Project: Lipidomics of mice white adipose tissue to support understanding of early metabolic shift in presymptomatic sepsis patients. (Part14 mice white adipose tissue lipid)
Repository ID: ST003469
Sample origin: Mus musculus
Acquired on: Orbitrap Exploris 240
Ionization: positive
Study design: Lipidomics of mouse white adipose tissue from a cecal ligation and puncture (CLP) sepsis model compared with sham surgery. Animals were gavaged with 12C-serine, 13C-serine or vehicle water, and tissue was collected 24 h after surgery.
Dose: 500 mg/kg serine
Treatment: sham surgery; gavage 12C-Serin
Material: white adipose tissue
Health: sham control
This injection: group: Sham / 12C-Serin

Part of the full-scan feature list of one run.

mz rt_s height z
834.402 132 2.5e5 -
448.100 132 2.3e5 -
429.089 132 2.2e5 1
437.193 132 1.9e5 -
449.097 132 1.5e5 -
706.507 133 8.8e5 -
447.099 133 4.4e5 -
709.541 133 3.9e5 1
736.453 133 3.3e5 -
820.408 133 2.3e5 -
638.421 133 2.2e5 -
331.248 133 1.9e5 -
533.280 134 2.8e5 1
484.228 134 1.8e5 -
1029.794 134 1.5e5 1
236.168 134 2.8e5 -
597.116 134 2.5e5 1
615.144 134 2.3e5 -
473.196 134 2.1e5 -
582.458 134 1.8e5 -
819.457 134 1.7e5 -
437.219 134 1.7e5 -
467.199 134 1.4e5 -
742.637 135 1.4e6 1
408.308 135 1.3e6 1
728.624 135 4.4e5 1
741.639 135 3.7e5 -
713.611 135 3.5e5 -
209.154 135 2.8e5 -
227.212 135 2.2e5 -
482.405 135 2.1e5 -
266.173 135 2.1e5 -
732.615 135 1.8e5 -
335.279 135 1.7e5 -
892.542 135 1.5e5 -
373.081 135 1.5e5 -
368.201 135 1.4e5 -
431.384 136 1.7e6 1
459.416 136 1.6e6 1
448.185 136 5.8e5 1
250.178 136 5.1e5 -
476.216 136 4.5e5 1
778.672 136 4.4e5 1
226.180 136 4.3e5 -
424.282 136 3.7e5 1
211.169 136 3.7e5 -
505.087 136 3.5e5 1
221.175 136 3.0e5 -
244.191 136 2.8e5 -
375.095 136 2.6e5 -
558.421 136 1.8e5 -
210.185 136 1.8e5 -
350.254 136 1.8e5 -
600.268 136 1.8e5 -
556.441 136 1.7e5 -
660.489 136 1.5e5 -
579.427 136 1.3e5 2
452.183 136 1.3e5 -
445.400 136 9.4e5 1
484.417 136 2.4e5 -
274.274 136 1.8e5 -
432.280 136 1.8e5 -
915.790 136 1.4e5 -
347.316 136 1.4e5 -
690.141 137 6.3e5 1
718.172 137 2.0e5 1
540.124 138 1.1e6 1
523.097 138 7.1e5 1
314.342 138 1.7e5 -
568.156 138 3.9e5 1
725.278 141 3.4e5 -
424.415 142 1.0e6 1
874.484 142 1.6e5 1
519.139 143 7.8e5 1
480.157 143 2.5e5 1
463.131 144 3.9e5 -
704.190 144 3.1e5 -
705.192 144 2.3e5 1
466.426 144 8.0e5 1
691.531 144 2.1e5 1
707.504 144 1.7e5 1
713.511 144 1.6e5 -
505.350 144 1.5e5 -
500.396 144 1.4e5 -
245.100 144 1.4e5 -
394.217 145 1.3e6 1
449.152 145 1.0e6 1
683.388 145 9.7e5 1
214.918 145 9.3e5 -
943.715 145 8.6e5 1
371.240 145 7.4e5 1
387.182 145 7.1e5 1
764.426 145 7.1e5 1
984.609 145 6.7e5 1
319.194 145 5.8e5 1
750.374 145 5.7e5 -
751.376 145 5.3e5 1
232.928 145 4.3e5 -
465.125 145 4.1e5 1
255.944 145 3.9e5 -
530.192 145 3.8e5 1
959.689 145 3.8e5 1
758.409 145 3.6e5 1
236.168 145 3.6e5 -
667.410 145 3.4e5 1
455.169 145 3.4e5 -
1218.844 145 2.9e5 1
451.185 145 2.9e5 1
597.116 145 2.6e5 1
335.167 145 2.6e5 1
917.623 145 2.5e5 1
998.661 145 2.4e5 1
1047.582 145 2.4e5 1
353.266 145 2.2e5 -
403.155 145 2.2e5 1
767.348 145 2.1e5 1
1046.580 145 2.1e5 -
467.205 145 2.1e5 -
415.237 145 2.0e5 -
942.719 145 2.0e5 -
599.434 145 2.0e5 1
467.163 145 2.0e5 -
645.503 145 2.0e5 1
693.426 145 1.9e5 -
1234.817 145 1.8e5 1
705.379 145 1.8e5 -
755.400 145 1.7e5 -
483.179 145 1.6e5 -
654.332 145 1.6e5 1
813.346 145 1.6e5 -
471.142 145 1.6e5 -
493.233 145 1.5e5 -
696.439 145 1.5e5 1
341.185 145 1.5e5 -
916.621 145 1.5e5 -
325.211 145 1.4e5 -
469.121 145 1.4e5 -
239.967 145 1.4e5 -
826.396 145 1.4e5 1
992.645 145 1.4e5 -
433.175 145 1.4e5 -
653.435 145 1.4e5 -
228.105 145 1.3e5 -
210.110 145 6.4e5 1
337.167 145 5.2e5 1
969.731 145 4.0e5 1
300.145 145 3.8e5 1
517.140 145 3.4e5 1
405.155 145 3.1e5 1
1000.583 145 3.0e5 1
699.360 145 3.0e5 1
331.248 145 2.4e5 1
682.388 145 2.3e5 -
334.159 145 2.3e5 -
379.282 145 2.2e5 -
579.107 145 2.2e5 1
524.175 145 2.0e5 1
733.518 145 1.8e5 1
780.397 145 1.8e5 1
717.547 145 1.7e5 -
766.349 145 1.7e5 -
985.703 145 1.5e5 1
689.404 145 1.5e5 1
258.098 145 1.5e5 -
1280.815 145 1.5e5 1
387.214 145 1.4e5 -
978.592 145 1.3e5 1
690.141 146 1.7e6 1
342.162 146 1.5e5 1
447.099 147 1.0e6 1
424.283 147 8.7e5 1
408.309 147 8.4e5 1
537.149 147 6.3e5 1
266.173 147 3.0e5 -
547.340 147 2.0e5 1
718.172 147 1.9e5 1
237.149 147 1.4e5 -
582.207 147 6.7e5 1
250.178 147 6.1e5 -
244.191 147 5.6e5 1
526.410 147 4.4e5 1
531.366 147 4.1e5 1
221.175 147 3.9e5 -
211.169 147 2.4e5 -
362.303 147 2.1e5 -
245.175 147 1.4e5 -
357.049 147 1.4e5 -
228.196 148 1.4e6 1
459.416 148 1.3e6 1
445.400 148 8.1e5 1
484.436 148 7.7e5 1
226.180 148 2.6e5 -
209.154 148 2.2e5 -
554.443 149 3.7e5 1
582.473 151 1.7e5 1
704.190 152 1.5e5 -
390.221 153 1.3e5 -
614.142 154 2.6e5 1
597.116 154 1.9e5 1
469.081 157 9.2e5 1
485.055 157 3.1e5 1
465.127 157 1.9e5 -
547.402 157 1.1e6 1
447.099 157 7.6e5 1
474.313 157 6.0e5 1
429.089 157 5.4e5 1
464.126 157 3.8e5 -
519.371 157 3.1e5 1
533.387 157 1.4e5 1
340.394 160 8.9e5 1
410.399 161 1.5e6 1
519.139 161 2.6e5 1
512.394 162 1.5e5 1
328.321 164 4.2e5 1
530.376 166 5.1e5 1
454.426 166 2.6e5 1
457.287 166 2.2e5 1
498.395 166 1.4e5 1
519.139 170 2.3e5 -
415.342 170 3.7e5 1
455.334 170 3.7e5 1
478.410 170 1.8e5 1
450.379 170 1.4e5 1
368.425 173 1.5e5 -
295.300 174 1.8e5 -
224.128 175 1.1e6 -
227.451 176 8.6e5 -
207.033 176 8.4e5 -
227.022 177 1.3e6 -
297.083 177 1.1e6 -
227.447 177 8.3e5 -
700.232 177 6.7e5 -
630.125 178 1.5e6 -
429.088 178 1.3e6 -
359.029 178 1.1e6 -
248.059 178 1.0e6 -
375.096 178 7.5e5 -
673.205 178 6.3e5 -
655.206 178 9.0e5 -
446.375 181 4.8e5 -
703.509 181 4.0e5 -
468.357 181 2.4e5 -
528.409 181 1.4e5 -
770.667 182 3.7e5 -
274.274 182 1.8e5 -
312.362 183 8.9e5 1
511.255 183 2.8e5 -
681.996 183 2.0e5 -
763.566 183 1.5e6 1
443.268 183 1.5e6 1
746.596 183 1.2e6 -
515.329 183 8.1e5 1
762.568 183 3.3e5 -
236.168 183 3.3e5 -
310.310 183 2.2e5 -
573.226 183 1.9e5 -
1113.886 183 1.3e5 -
214.918 184 9.6e5 -
588.418 184 7.2e5 1
615.142 184 6.1e5 -
411.243 184 5.7e5 1
371.240 184 5.7e5 1
232.928 184 5.1e5 -
616.141 184 4.2e5 1
331.248 184 3.5e5 -
210.110 184 3.4e5 -
758.436 184 2.5e5 -
500.174 184 2.3e5 -
548.203 184 1.9e5 -
469.232 184 1.6e5 -
467.205 184 1.5e5 -
450.202 184 1.3e5 -
274.975 184 1.3e5 -
506.191 185 4.0e5 -
255.944 185 3.7e5 -
282.905 185 3.0e5 -
659.481 185 2.6e5 2
425.152 185 2.1e5 -
430.274 185 2.1e5 1
716.433 185 2.0e5 1
702.374 185 1.9e5 1
493.140 185 1.8e5 -
778.398 185 1.7e5 -
395.221 185 1.6e5 -
295.957 185 1.5e5 -
597.504 185 1.4e5 -
568.162 185 1.3e5 -
450.431 185 1.3e5 -
671.135 186 2.1e5 1
688.161 187 2.8e5 1
637.468 187 2.7e5 2
582.208 187 1.8e5 -
530.441 187 1.4e5 -
798.699 189 1.4e6 1
770.668 189 1.2e6 1
764.158 189 3.3e5 1
615.456 189 2.3e5 2
501.227 189 1.6e5 -
258.098 189 1.5e5 -
401.341 189 4.0e5 -
284.295 189 2.4e5 -
543.192 189 1.7e5 -
725.610 189 1.7e5 -
587.369 189 1.5e5 -
458.232 189 1.4e5 -
507.366 190 1.0e6 1
371.240 190 8.1e5 1
502.410 190 7.7e5 1
760.647 190 7.4e5 1
768.578 190 6.7e5 -
854.487 190 3.8e5 1
370.368 190 2.9e5 -
745.490 190 2.8e5 1
429.279 190 2.5e5 -
707.604 190 2.2e5 1
875.520 190 1.9e5 1
1034.678 190 1.8e5 -
1074.771 190 1.8e5 1
792.513 190 1.8e5 -
467.374 190 1.7e5 -
540.447 190 1.7e5 -
759.651 190 1.6e5 -
523.340 190 1.6e5 -
298.310 190 1.4e5 -
508.261 190 1.3e5 -
791.548 191 1.6e6 1
818.566 191 1.3e6 1
397.272 191 1.2e6 1
741.583 191 1.1e6 1
1121.866 191 9.2e5 1
741.092 191 8.6e5 -
762.569 191 8.1e5 -
785.599 191 7.2e5 1
853.539 191 5.5e5 1
427.290 191 5.3e5 1
1037.827 191 5.3e5 1
765.609 191 3.9e5 1
453.254 191 3.4e5 1
460.259 191 3.4e5 -
459.240 191 3.0e5 -
805.567 191 2.7e5 -
1090.739 191 2.7e5 1
768.651 191 2.6e5 -
983.708 191 2.2e5 1
654.332 191 2.1e5 1
415.212 191 2.0e5 -
776.232 191 2.0e5 1
890.466 191 2.0e5 -
869.562 191 1.9e5 -
697.492 191 1.8e5 -
825.535 191 1.7e5 -
849.517 191 1.7e5 -
472.285 191 1.6e5 -
1127.883 191 1.5e5 -
380.210 191 1.5e5 -
840.160 191 1.5e5 -
437.193 191 1.4e5 -
357.049 191 1.4e5 -
1061.786 191 1.3e5 -
376.342 191 3.5e5 -
785.548 191 3.4e5 1
461.241 191 2.1e5 -
503.328 191 2.1e5 -
806.511 191 1.9e5 -
584.473 191 1.5e5 -
1052.792 191 1.4e5 -
1021.850 191 1.4e5 -
726.613 191 1.4e5 -
779.443 191 1.3e5 -
694.483 192 7.0e5 1
690.140 192 6.2e5 1
665.530 192 2.6e5 -
679.519 192 2.3e5 1
593.441 192 2.0e5 2
210.110 192 2.0e5 -
760.584 192 1.8e5 -
338.342 192 1.3e5 -
373.081 192 1.3e5 -
267.268 192 1.3e5 -
511.256 193 8.6e5 1
566.442 193 4.9e5 1
527.220 193 2.2e5 -
848.516 193 2.0e5 -
718.502 193 1.8e5 1
828.495 193 1.5e5 -
610.489 193 1.5e5 -
763.473 193 1.4e5 -
528.428 193 6.9e5 1
533.381 193 6.6e5 1
571.397 193 4.5e5 1
336.326 193 4.0e5 1
571.429 193 3.3e5 2
396.232 193 2.8e5 -
597.115 193 2.4e5 1
1006.719 193 1.9e5 1
579.106 193 1.7e5 -
465.249 193 1.6e5 -
579.243 193 1.6e5 -
495.230 193 1.4e5 -
770.668 194 1.4e6 1
